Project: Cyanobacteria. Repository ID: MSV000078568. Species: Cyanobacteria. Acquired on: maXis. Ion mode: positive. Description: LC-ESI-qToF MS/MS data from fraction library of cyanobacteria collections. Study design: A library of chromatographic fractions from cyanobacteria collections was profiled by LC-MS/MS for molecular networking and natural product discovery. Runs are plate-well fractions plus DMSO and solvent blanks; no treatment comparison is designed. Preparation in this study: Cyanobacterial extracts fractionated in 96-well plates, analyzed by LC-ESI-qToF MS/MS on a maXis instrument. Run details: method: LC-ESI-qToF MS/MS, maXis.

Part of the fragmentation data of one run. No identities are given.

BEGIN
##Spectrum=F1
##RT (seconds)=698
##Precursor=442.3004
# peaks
120.9828 | 39
209.0818 | 37
216.1012 | 43
221.2102 | 42
438.4922 | 53
439.2318 | 86
439.3260 | 58
439.5121 | 100
440.5006 | 43
442.2981 | 100
END

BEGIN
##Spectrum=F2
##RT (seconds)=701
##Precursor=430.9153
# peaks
129.9872 | 6
158.9638 | 16
226.9516 | 100
227.9524 | 6
228.9597 | 3
265.9601 | 3
428.2689 | 4
429.1713 | 7
429.2837 | 6
429.3184 | 16
END

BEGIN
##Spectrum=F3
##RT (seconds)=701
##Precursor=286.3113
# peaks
100.9516 | 9
145.9531 | 7
150.9336 | 8
174.8559 | 8
215.0675 | 7
239.1423 | 10
242.2392 | 7
284.2947 | 10
284.3279 | 8
286.3076 | 100
END

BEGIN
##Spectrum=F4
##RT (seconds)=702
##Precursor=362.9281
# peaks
149.0154 | 6
158.9627 | 38
158.9899 | 6
226.9499 | 100
290.1548 | 5
296.9953 | 6
305.1590 | 6
319.2527 | 6
337.0688 | 5
360.3572 | 6
END

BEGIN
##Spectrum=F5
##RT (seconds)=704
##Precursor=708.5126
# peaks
439.2020 | 22
495.2660 | 69
496.2695 | 44
551.3259 | 59
552.3306 | 30
553.3302 | 13
607.3937 | 38
663.4531 | 83
664.4536 | 41
708.5097 | 100
END

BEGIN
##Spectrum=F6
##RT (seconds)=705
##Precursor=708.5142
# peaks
439.2005 | 25
440.1965 | 10
495.2653 | 100
496.2661 | 46
551.3255 | 45
552.3315 | 19
607.3932 | 14
663.4514 | 68
664.4530 | 27
708.5101 | 65
END

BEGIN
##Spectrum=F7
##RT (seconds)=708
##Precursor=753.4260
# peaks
94.0645 | 28
226.9492 | 16
419.2443 | 10
683.4397 | 9
684.4345 | 9
685.4312 | 100
686.4404 | 41
687.4349 | 14
709.3803 | 9
753.4187 | 13
END

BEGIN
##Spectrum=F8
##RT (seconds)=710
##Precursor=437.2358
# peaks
218.9578 | 5
267.0530 | 6
369.1275 | 6
371.1492 | 6
406.2068 | 7
422.4718 | 6
434.2844 | 7
435.0906 | 6
435.2237 | 7
437.2370 | 100
END

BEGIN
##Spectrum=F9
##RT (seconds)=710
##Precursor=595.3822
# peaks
158.9595 | 11
226.9510 | 20
308.3427 | 8
362.9365 | 13
457.8354 | 8
525.2876 | 20
526.2878 | 10
592.5523 | 11
593.4055 | 12
595.3781 | 100
END

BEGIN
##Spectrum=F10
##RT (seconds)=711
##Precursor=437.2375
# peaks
149.0245 | 6
158.9632 | 5
170.1129 | 6
184.8887 | 9
227.2010 | 6
253.1391 | 5
304.9767 | 6
393.2403 | 5
434.7886 | 6
437.2375 | 100
END

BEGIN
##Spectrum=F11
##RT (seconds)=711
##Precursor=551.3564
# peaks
281.9402 | 9
296.2911 | 9
297.1927 | 11
363.9387 | 9
481.2653 | 25
482.2837 | 13
548.3541 | 12
549.3430 | 21
549.5783 | 10
551.3576 | 100
END

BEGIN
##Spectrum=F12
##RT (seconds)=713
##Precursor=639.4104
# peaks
265.9625 | 15
283.2698 | 12
362.9341 | 10
401.9437 | 14
432.9154 | 12
553.2957 | 10
569.3173 | 13
570.3210 | 13
637.6682 | 10
639.4127 | 100
END

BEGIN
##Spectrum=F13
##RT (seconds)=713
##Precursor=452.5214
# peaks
200.9522 | 7
227.1973 | 8
236.0537 | 7
321.1662 | 9
379.3143 | 7
392.1821 | 8
393.2092 | 8
394.2066 | 8
450.1933 | 9
452.5186 | 100
END

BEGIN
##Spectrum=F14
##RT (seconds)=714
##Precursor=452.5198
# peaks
121.0289 | 7
380.1442 | 7
384.7213 | 8
393.2108 | 11
413.2636 | 15
419.2580 | 7
419.7676 | 8
420.1999 | 8
439.4058 | 8
452.5185 | 100
END

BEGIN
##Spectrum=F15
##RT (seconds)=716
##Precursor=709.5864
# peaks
226.9501 | 5
427.3309 | 25
428.3305 | 7
495.2658 | 22
496.2723 | 7
551.3271 | 11
663.4496 | 28
664.4589 | 11
707.4829 | 6
709.5846 | 100
END

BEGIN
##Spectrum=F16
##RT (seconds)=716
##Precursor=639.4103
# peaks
122.0965 | 10
226.9502 | 16
265.9726 | 7
362.9335 | 7
363.9289 | 6
497.2784 | 23
569.3127 | 8
570.3105 | 9
637.3970 | 9
639.4081 | 100
END

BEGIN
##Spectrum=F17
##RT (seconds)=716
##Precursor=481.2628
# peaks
242.2896 | 6
254.2809 | 6
283.1236 | 6
285.3146 | 6
411.7287 | 6
413.2729 | 8
441.2941 | 12
442.2991 | 9
450.4594 | 7
481.2616 | 100
END

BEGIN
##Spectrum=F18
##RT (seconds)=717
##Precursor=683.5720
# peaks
115.0848 | 4
226.9496 | 9
265.9548 | 4
401.3125 | 18
402.3196 | 6
405.3427 | 4
427.3291 | 6
681.4384 | 6
681.4862 | 4
683.5729 | 100
END

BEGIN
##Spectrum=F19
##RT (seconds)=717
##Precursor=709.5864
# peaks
294.9346 | 6
427.3320 | 36
428.3323 | 9
429.3328 | 5
439.2003 | 8
495.2629 | 5
496.2678 | 6
551.3273 | 9
707.4929 | 6
709.5855 | 100
END

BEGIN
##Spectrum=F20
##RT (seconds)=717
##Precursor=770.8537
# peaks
158.9641 | 38
226.9526 | 100
294.9387 | 33
362.9279 | 60
430.9135 | 95
498.9038 | 48
499.8900 | 29
566.8867 | 30
742.8887 | 24
770.8629 | 25
END

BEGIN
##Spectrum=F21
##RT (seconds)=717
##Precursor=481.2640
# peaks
103.0404 | 7
197.1393 | 7
212.2280 | 7
227.1285 | 7
441.2928 | 40
443.3031 | 6
478.3348 | 8
478.5176 | 6
479.2439 | 16
481.2628 | 100
END

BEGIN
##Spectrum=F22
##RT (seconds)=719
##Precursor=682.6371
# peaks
221.1389 | 42
226.9544 | 42
331.0634 | 36
401.3136 | 94
430.9105 | 40
495.2596 | 42
663.4493 | 42
679.4695 | 58
680.5923 | 37
682.6359 | 100
END

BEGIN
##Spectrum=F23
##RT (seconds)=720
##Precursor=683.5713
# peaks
195.0646 | 9
226.9484 | 10
384.7702 | 9
401.3132 | 29
402.3103 | 12
613.3420 | 15
663.4465 | 10
680.4692 | 11
681.6347 | 11
683.5634 | 100
END

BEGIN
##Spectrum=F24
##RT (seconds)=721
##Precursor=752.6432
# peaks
226.9494 | 39
362.9296 | 19
430.9099 | 12
664.4516 | 11
683.4449 | 21
683.5581 | 40
684.5736 | 11
702.8705 | 10
748.8416 | 16
752.6354 | 100
END

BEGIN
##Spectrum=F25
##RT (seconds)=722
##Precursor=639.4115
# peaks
226.9518 | 15
265.9725 | 9
296.3555 | 7
341.2890 | 7
384.3938 | 6
450.4090 | 8
569.3143 | 12
570.3276 | 9
581.5991 | 6
639.4068 | 100
END

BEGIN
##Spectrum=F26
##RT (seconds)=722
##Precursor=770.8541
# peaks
129.9842 | 19
158.9640 | 32
226.9509 | 100
362.9295 | 24
430.9118 | 41
498.8999 | 59
566.8826 | 31
634.8758 | 45
644.7596 | 14
766.6071 | 14
END

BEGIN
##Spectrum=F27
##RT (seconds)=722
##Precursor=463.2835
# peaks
158.9640 | 37
161.0196 | 16
226.9493 | 30
242.2928 | 18
259.9103 | 16
298.1673 | 17
423.1552 | 18
460.3102 | 20
460.8084 | 16
463.2857 | 100
END

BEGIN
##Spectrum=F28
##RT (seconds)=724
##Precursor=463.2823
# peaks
111.0430 | 18
195.1188 | 18
226.9528 | 100
254.0721 | 22
377.1205 | 20
393.2072 | 37
394.2026 | 22
419.3247 | 30
424.1677 | 23
428.2453 | 23
END

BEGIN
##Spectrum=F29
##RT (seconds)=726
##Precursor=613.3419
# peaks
158.9649 | 13
226.9524 | 18
248.2359 | 12
320.8481 | 12
544.0466 | 12
610.6628 | 12
611.3438 | 21
611.4266 | 18
611.5049 | 21
613.3376 | 100
END

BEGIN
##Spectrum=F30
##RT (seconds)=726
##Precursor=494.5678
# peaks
199.0911 | 2
226.9517 | 8
242.2836 | 3
270.3212 | 2
362.9214 | 2
455.3137 | 4
491.3038 | 3
492.3635 | 2
492.5463 | 2
494.5654 | 100
END

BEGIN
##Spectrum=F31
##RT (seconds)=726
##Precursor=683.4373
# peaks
195.0066 | 9
226.9501 | 17
250.1270 | 8
262.1796 | 8
351.8246 | 10
430.9144 | 10
486.3143 | 8
510.8973 | 9
613.3409 | 18
683.4308 | 100
END

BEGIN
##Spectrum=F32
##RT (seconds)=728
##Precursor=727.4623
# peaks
226.9471 | 9
310.1789 | 9
457.3354 | 5
685.4351 | 24
686.4316 | 13
687.4488 | 8
724.6388 | 9
725.5253 | 13
725.5941 | 5
727.4575 | 100
END

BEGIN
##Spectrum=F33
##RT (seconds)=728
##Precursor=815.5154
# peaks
226.9505 | 27
271.1296 | 9
291.1990 | 12
331.2007 | 10
679.5070 | 11
812.8079 | 9
813.2675 | 9
813.3073 | 9
813.4888 | 11
815.5105 | 100
END

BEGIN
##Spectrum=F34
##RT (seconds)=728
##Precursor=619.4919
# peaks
110.0464 | 12
235.1284 | 100
236.1327 | 29
249.1364 | 15
254.2752 | 15
263.1591 | 15
492.5516 | 13
510.5570 | 16
617.4658 | 14
619.4858 | 17
END

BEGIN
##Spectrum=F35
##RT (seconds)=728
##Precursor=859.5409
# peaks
129.9904 | 9
157.0983 | 9
158.9636 | 9
226.9506 | 16
329.1971 | 10
442.3051 | 9
450.2213 | 10
456.8333 | 10
857.5956 | 9
859.5422 | 100
END

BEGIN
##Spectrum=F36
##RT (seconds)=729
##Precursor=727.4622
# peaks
122.0959 | 16
226.9494 | 16
298.2316 | 9
320.8594 | 11
657.3788 | 13
685.4399 | 37
686.4406 | 24
687.4495 | 9
725.5107 | 11
727.4570 | 100
END

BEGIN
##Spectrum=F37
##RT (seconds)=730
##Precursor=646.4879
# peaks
133.0981 | 11
193.0799 | 14
362.9327 | 13
372.2356 | 17
390.2450 | 100
391.2482 | 43
392.2509 | 14
563.8462 | 11
627.6846 | 11
642.5955 | 16
END

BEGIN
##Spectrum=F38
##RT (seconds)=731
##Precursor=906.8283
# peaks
226.9509 | 100
362.9242 | 30
430.9107 | 19
575.2574 | 29
576.2823 | 21
634.8762 | 40
635.8930 | 16
661.2957 | 39
903.5546 | 41
904.5739 | 25
END

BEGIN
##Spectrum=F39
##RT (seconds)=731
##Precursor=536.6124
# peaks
200.9516 | 13
226.9508 | 18
262.2536 | 11
265.9619 | 14
266.9706 | 9
401.9390 | 11
508.5436 | 15
533.5676 | 11
534.5575 | 12
536.6113 | 100
END

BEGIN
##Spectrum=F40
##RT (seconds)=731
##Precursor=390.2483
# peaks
142.0175 | 83
165.0723 | 93
167.0340 | 79
184.8858 | 79
222.1372 | 90
240.1219 | 100
251.9212 | 79
325.1221 | 95
349.2630 | 81
388.2487 | 90
END

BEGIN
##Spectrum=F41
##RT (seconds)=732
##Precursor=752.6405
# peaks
158.9628 | 14
226.9502 | 19
311.2136 | 9
362.9281 | 9
582.9650 | 9
683.4378 | 16
711.3624 | 12
750.4741 | 9
750.5434 | 10
752.6353 | 100
END

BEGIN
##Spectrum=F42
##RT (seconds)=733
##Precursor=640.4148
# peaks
265.9633 | 22
273.1475 | 25
283.2615 | 23
301.1770 | 14
440.9700 | 18
569.3121 | 24
570.3159 | 20
571.3036 | 20
600.6268 | 15
640.4113 | 100
END

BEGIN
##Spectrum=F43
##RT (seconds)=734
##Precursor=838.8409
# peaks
158.9653 | 14
226.9515 | 100
265.9629 | 13
362.9226 | 12
363.9290 | 13
430.9121 | 20
566.8911 | 28
634.8728 | 12
702.8647 | 25
772.5007 | 14
END

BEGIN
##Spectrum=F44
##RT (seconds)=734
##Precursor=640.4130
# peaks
122.0963 | 31
264.9519 | 22
265.9602 | 18
273.1597 | 19
553.2990 | 24
569.3154 | 31
637.3815 | 38
638.3924 | 28
638.6608 | 20
640.4104 | 100
END

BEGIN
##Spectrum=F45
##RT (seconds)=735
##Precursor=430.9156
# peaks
89.8847 | 6
158.9650 | 23
226.9508 | 100
227.9583 | 6
294.9415 | 6
429.0992 | 6
429.1721 | 6
429.2388 | 7
429.2758 | 13
429.3165 | 10
END

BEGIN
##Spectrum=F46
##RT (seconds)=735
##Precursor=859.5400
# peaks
158.9609 | 22
226.9529 | 33
292.1862 | 13
362.9283 | 21
363.9356 | 18
430.9151 | 15
466.5429 | 13
839.0856 | 12
857.6180 | 13
859.5413 | 100
END

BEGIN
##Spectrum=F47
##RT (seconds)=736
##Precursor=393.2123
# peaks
131.0871 | 5
158.9636 | 14
226.9606 | 4
305.1672 | 4
310.3380 | 4
327.2443 | 5
390.1710 | 4
391.1418 | 6
391.1918 | 4
393.2084 | 100
END

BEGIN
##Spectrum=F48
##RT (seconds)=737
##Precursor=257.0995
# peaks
47.9593 | 7
125.9140 | 11
189.0558 | 7
204.1873 | 6
239.1402 | 6
255.1844 | 9
257.1001 | 100
END

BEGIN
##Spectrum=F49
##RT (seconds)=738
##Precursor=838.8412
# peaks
158.9635 | 22
226.9522 | 100
362.9255 | 25
430.9174 | 34
431.9177 | 18
498.9059 | 35
566.8879 | 63
634.8807 | 24
702.8638 | 33
770.8464 | 34
END

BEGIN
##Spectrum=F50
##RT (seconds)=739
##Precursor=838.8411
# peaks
158.9649 | 18
226.9514 | 100
265.9638 | 16
362.9250 | 30
430.9124 | 48
498.9038 | 27
566.8864 | 48
634.8708 | 21
702.8615 | 38
770.8401 | 19
END

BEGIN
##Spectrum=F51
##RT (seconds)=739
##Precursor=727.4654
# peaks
466.5263 | 7
474.9440 | 7
497.3074 | 11
641.3373 | 8
685.4316 | 28
686.4361 | 21
725.2344 | 7
725.5165 | 35
725.6599 | 7
727.4589 | 100
END

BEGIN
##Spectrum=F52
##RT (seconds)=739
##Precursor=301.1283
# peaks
172.1166 | 9
184.8899 | 5
299.1432 | 8
299.1743 | 7
299.2085 | 7
301.1240 | 100
END

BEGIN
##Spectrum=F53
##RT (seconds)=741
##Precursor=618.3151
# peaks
315.0557 | 100
317.0545 | 37
333.0654 | 44
521.2222 | 69
522.2271 | 22
523.2211 | 36
524.2211 | 15
577.2849 | 58
578.2869 | 20
579.2834 | 23
END

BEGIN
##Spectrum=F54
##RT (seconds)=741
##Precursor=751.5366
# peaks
226.9502 | 13
495.2918 | 31
496.3013 | 9
497.3086 | 19
505.3203 | 7
684.4356 | 9
710.3757 | 8
747.8386 | 8
748.8420 | 14
751.5282 | 100
END

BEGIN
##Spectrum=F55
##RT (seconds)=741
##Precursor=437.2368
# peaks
137.1292 | 5
161.0163 | 5
184.8876 | 5
203.9872 | 5
279.1546 | 5
303.1317 | 5
321.8608 | 5
434.1866 | 5
434.2773 | 5
437.2347 | 100
END

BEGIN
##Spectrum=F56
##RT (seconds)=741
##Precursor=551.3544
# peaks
226.9505 | 11
256.2608 | 17
263.1660 | 12
481.2556 | 42
508.5421 | 100
509.5453 | 22
548.5817 | 19
549.3170 | 19
549.4906 | 10
551.3537 | 89
END

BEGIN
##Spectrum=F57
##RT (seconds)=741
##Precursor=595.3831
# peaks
184.8904 | 8
226.9475 | 14
282.3113 | 11
355.2257 | 8
492.5518 | 10
525.2860 | 11
526.2914 | 12
563.3727 | 8
592.6418 | 9
595.3798 | 100
END

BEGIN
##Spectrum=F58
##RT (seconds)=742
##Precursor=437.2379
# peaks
165.0110 | 5
300.9805 | 5
302.1809 | 5
349.1902 | 8
371.1567 | 8
395.0159 | 6
397.2738 | 5
434.2597 | 9
435.2633 | 6
437.2352 | 100
END

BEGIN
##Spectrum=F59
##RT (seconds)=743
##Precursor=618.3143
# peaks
315.0558 | 100
317.0544 | 35
333.0688 | 57
335.0627 | 26
521.2240 | 52
522.2269 | 35
523.2226 | 33
577.2848 | 66
578.2900 | 39
579.2841 | 48
END

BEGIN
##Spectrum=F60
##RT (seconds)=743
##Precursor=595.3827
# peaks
158.9617 | 7
226.9492 | 12
294.9374 | 8
362.9245 | 7
386.1893 | 5
492.5482 | 7
525.2875 | 14
593.3287 | 6
593.6320 | 9
595.3809 | 100
END

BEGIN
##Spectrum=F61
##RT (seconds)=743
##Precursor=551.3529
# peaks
256.2593 | 11
263.1633 | 10
481.2612 | 21
482.2758 | 12
508.5441 | 100
509.5497 | 51
510.5425 | 15
548.3649 | 13
548.5388 | 11
551.3523 | 81
END

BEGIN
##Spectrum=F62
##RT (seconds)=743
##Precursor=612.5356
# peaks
108.0533 | 22
268.2926 | 25
270.9756 | 23
282.2785 | 65
484.3018 | 23
609.3774 | 28
609.6646 | 26
610.3768 | 36
610.6566 | 27
612.5278 | 100
END

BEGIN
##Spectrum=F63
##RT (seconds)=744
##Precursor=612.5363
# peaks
112.1165 | 39
209.0552 | 33
265.2495 | 32
459.3159 | 37
562.8669 | 33
566.5577 | 64
609.3447 | 40
609.6760 | 100
610.3616 | 42
612.5281 | 79
END

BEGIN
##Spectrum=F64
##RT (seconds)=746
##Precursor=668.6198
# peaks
144.0973 | 11
162.1371 | 8
226.9500 | 44
265.9550 | 8
362.9257 | 13
430.9097 | 20
566.8824 | 11
634.8797 | 11
665.4414 | 11
668.6190 | 100
END

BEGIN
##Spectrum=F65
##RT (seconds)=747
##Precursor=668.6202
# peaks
158.9632 | 5
226.9510 | 32
265.9612 | 5
362.9244 | 15
363.9318 | 5
430.9155 | 16
469.9263 | 5
498.9016 | 12
566.8857 | 6
668.6189 | 100
END

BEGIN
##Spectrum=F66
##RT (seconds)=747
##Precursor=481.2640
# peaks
208.0360 | 6
209.0506 | 7
225.2517 | 6
226.9471 | 6
243.9313 | 6
441.2937 | 13
442.3061 | 9
479.2616 | 7
479.5717 | 6
481.2610 | 100
END

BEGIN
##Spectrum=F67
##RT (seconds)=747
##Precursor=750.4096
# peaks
226.9508 | 8
326.0642 | 7
683.4302 | 6
693.3444 | 12
709.3854 | 100
710.3846 | 44
711.3787 | 67
712.3845 | 22
746.8467 | 16
747.8490 | 25
END

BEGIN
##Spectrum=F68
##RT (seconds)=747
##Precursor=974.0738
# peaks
158.9622 | 13
226.9513 | 62
294.9444 | 11
430.9106 | 25
466.5346 | 100
467.5351 | 35
522.5953 | 45
566.8984 | 13
634.8652 | 10
838.8342 | 14
END

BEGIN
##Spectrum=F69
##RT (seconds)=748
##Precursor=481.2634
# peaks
189.0121 | 3
254.1353 | 3
268.1797 | 4
311.2083 | 3
408.9354 | 3
441.2924 | 4
479.2802 | 5
479.3978 | 5
479.5348 | 5
481.2636 | 100
END

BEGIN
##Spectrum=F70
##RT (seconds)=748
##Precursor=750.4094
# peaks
158.9613 | 7
226.9523 | 7
521.2350 | 7
693.3515 | 15
694.3698 | 5
709.3801 | 100
710.3840 | 40
711.3818 | 72
712.3780 | 12
747.8535 | 7
END
